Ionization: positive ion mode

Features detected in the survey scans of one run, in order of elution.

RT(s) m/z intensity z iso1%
153 107.052 2.5e1 - -
154 103.056 4.7e1 - -
154 322.092 8.1e0 - -
154 745.381 1.7e1 - -
154 110.014 6.3e0 - -
155 128.951 4.3e1 - -
156 179.068 3.0e1 - -
157 145.932 1.8e1 - -
157 368.100 5.4e1 - -
158 236.942 7.1e0 - -
158 115.966 1.5e1 - -
159 158.003 2.2e1 - -
159 111.983 1.9e1 - -
159 140.999 6.1e0 - -
159 110.020 9.0e0 - -
160 369.996 4.6e1 - -
160 137.024 9.1e0 - -
160 139.038 6.9e0 - -
160 320.178 6.1e0 - -
161 139.045 7.1e0 - -
162 186.960 3.0e1 - -
162 102.020 9.1e0 - -
163 308.093 4.8e1 - -
163 516.228 1.4e1 - -
164 111.018 2.5e1 - -
164 193.930 8.1e0 - -
165 279.138 3.0e1 - -
165 100.510 1.0e1 - -
166 145.937 1.7e1 - -
166 246.145 2.3e1 - -
166 158.082 1.9e1 - -
167 169.979 1.2e1 - -
167 157.137 1.1e1 - -
167 156.972 1.1e1 - -
167 115.963 1.6e1 - -
167 143.960 1.0e1 - -
168 114.972 1.5e1 - -
168 111.987 1.4e1 - -
168 130.007 1.1e1 - -
169 112.965 1.4e1 - -
169 332.201 8.1e0 - -
169 158.002 2.3e1 - -
170 186.958 4.4e1 - -
170 308.089 2.1e1 - -
170 142.959 6.2e0 - -
170 346.195 1.5e1 - -
172 259.044 5.1e1 - -
172 102.012 1.6e1 - -
172 185.129 6.9e0 - -
172 132.104 3.5e1 - -
173 111.021 3.1e1 - -
173 189.126 3.1e1 - -
175 114.973 1.7e1 - -
175 102.090 6.3e0 - -
176 111.983 1.8e1 - -
176 470.135 1.4e1 - -
176 319.138 4.6e1 - -
176 330.199 7.3e0 - -
176 573.086 6.1e0 - -
177 135.101 2.0e1 - -
177 359.241 1.0e1 - -
177 114.979 1.0e1 - -
177 112.018 1.5e1 - -
178 300.183 1.2e1 - -
178 115.965 1.1e1 - -
178 159.965 1.0e1 - -
179 332.214 1.4e1 - -
179 171.991 9.1e0 - -
179 189.068 9.1e0 - -
180 169.977 9.1e0 - -
181 186.958 3.4e1 - -
181 332.183 7.1e0 - -
182 239.150 4.1e1 - -
182 130.012 1.4e1 - -
182 186.962 4.0e1 - -
182 347.185 9.1e0 - -
183 146.059 1.3e1 - -
183 300.085 8.1e0 - -
183 136.065 7.0e0 - -
183 326.220 7.1e0 - -
184 100.511 1.0e1 - -
184 130.006 1.1e1 - -
185 117.934 1.5e1 - -
185 182.988 9.1e0 - -
185 111.987 1.2e1 - -
185 171.999 9.1e0 - -
186 253.119 4.6e1 - -
187 159.960 8.1e0 - -
187 379.136 1.5e1 - -
188 112.961 1.7e1 - -
188 757.180 6.1e0 - -
189 112.015 1.1e1 - -
190 141.960 4.4e1 - -
190 110.022 1.0e1 - -
191 186.957 3.7e1 - -
191 115.968 1.6e1 - -
191 241.879 9.7e0 - -
191 158.003 2.5e1 - -
192 145.933 1.7e1 - -
193 206.105 4.3e1 - -
193 192.066 2.1e1 - -
193 258.006 1.0e1 - -
194 143.963 1.0e1 - -
195 114.972 1.7e1 - -
195 156.972 1.4e1 - -
195 237.125 3.4e1 - -
195 115.076 2.8e1 - -
196 166.090 1.2e1 - -
196 169.978 1.2e1 - -
199 111.980 1.6e1 - -
200 141.962 4.8e1 - -
200 111.020 4.0e1 - -
200 171.063 1.8e1 - -
201 110.022 1.2e1 - -
201 139.988 9.1e0 - -
201 126.959 7.1e0 - -
202 154.982 1.3e1 - -
202 581.148 4.7e1 - -
202 563.135 1.7e1 - -
202 143.954 9.7e0 - -
203 600.166 1.9e1 - -
203 111.985 1.6e1 - -
203 102.015 1.4e1 - -
203 112.016 1.4e1 - -
204 141.960 4.8e1 - -
205 551.917 3.8e1 3 108
205 186.957 4.2e1 - -
205 169.979 1.5e1 - -
206 112.962 1.3e1 - -
206 114.972 1.2e1 - -
208 177.057 7.1e0 - -
208 195.918 7.1e0 - -
208 111.983 1.5e1 - -
209 116.975 6.1e0 - -
209 145.931 2.0e1 - -
209 110.018 1.5e1 - -
209 445.259 1.2e1 - -
209 208.944 6.1e0 - -
210 186.960 3.7e1 - -
211 100.509 1.4e1 - -
211 156.969 1.8e1 - -
211 171.997 1.6e1 - -
212 112.957 1.0e1 - -
214 115.965 2.2e1 - -
214 130.157 6.1e0 - -
214 487.558 1.5e1 - -
215 158.005 2.2e1 - -
215 110.020 8.1e0 - -
216 295.130 4.1e1 - -
216 147.048 6.1e0 - -
216 202.958 6.1e0 - -
217 681.071 3.9e1 - -
217 583.553 1.5e1 - -
217 339.042 1.3e1 - -
217 615.130 1.2e1 - -
218 609.111 2.6e1 - -
218 130.161 1.3e1 - -
218 481.130 9.1e0 - -
219 115.970 1.1e1 - -
219 239.140 8.1e0 - -
219 236.941 7.1e0 - -
219 457.112 1.4e1 - -
219 436.171 1.1e1 - -
220 114.972 1.1e1 - -
220 111.982 1.7e1 - -
221 158.001 2.1e1 - -
221 100.507 1.1e1 - -
221 208.952 6.3e0 - -
221 110.019 1.1e1 - -
221 489.099 8.1e0 - -
221 142.974 7.3e0 - -
222 293.116 4.2e1 - -
222 452.167 1.7e1 - -
222 112.017 1.6e1 - -
222 112.958 1.1e1 - -
222 182.974 1.0e1 - -
222 159.960 1.0e1 - -
222 565.183 1.0e1 - -
223 693.068 1.2e1 - -
224 743.194 3.7e1 - -
224 158.005 2.7e1 - -
225 115.965 1.6e1 - -
225 139.987 8.1e0 - -
225 667.839 2.0e1 - -
226 112.013 1.5e1 - -
226 182.987 8.7e0 - -
226 100.014 6.1e0 - -
226 186.956 3.3e1 - -
227 112.961 1.5e1 - -
227 145.931 1.3e1 - -
227 451.133 9.5e0 - -
227 345.217 1.4e1 - -
227 308.533 7.1e0 - -
228 603.129 4.7e1 - -
228 581.368 2.2e1 - -
228 318.036 2.6e1 - -
228 1773.445 1.7e1 - -
228 332.220 8.4e0 - -
228 116.071 6.1e0 - -
229 338.550 4.4e1 - -
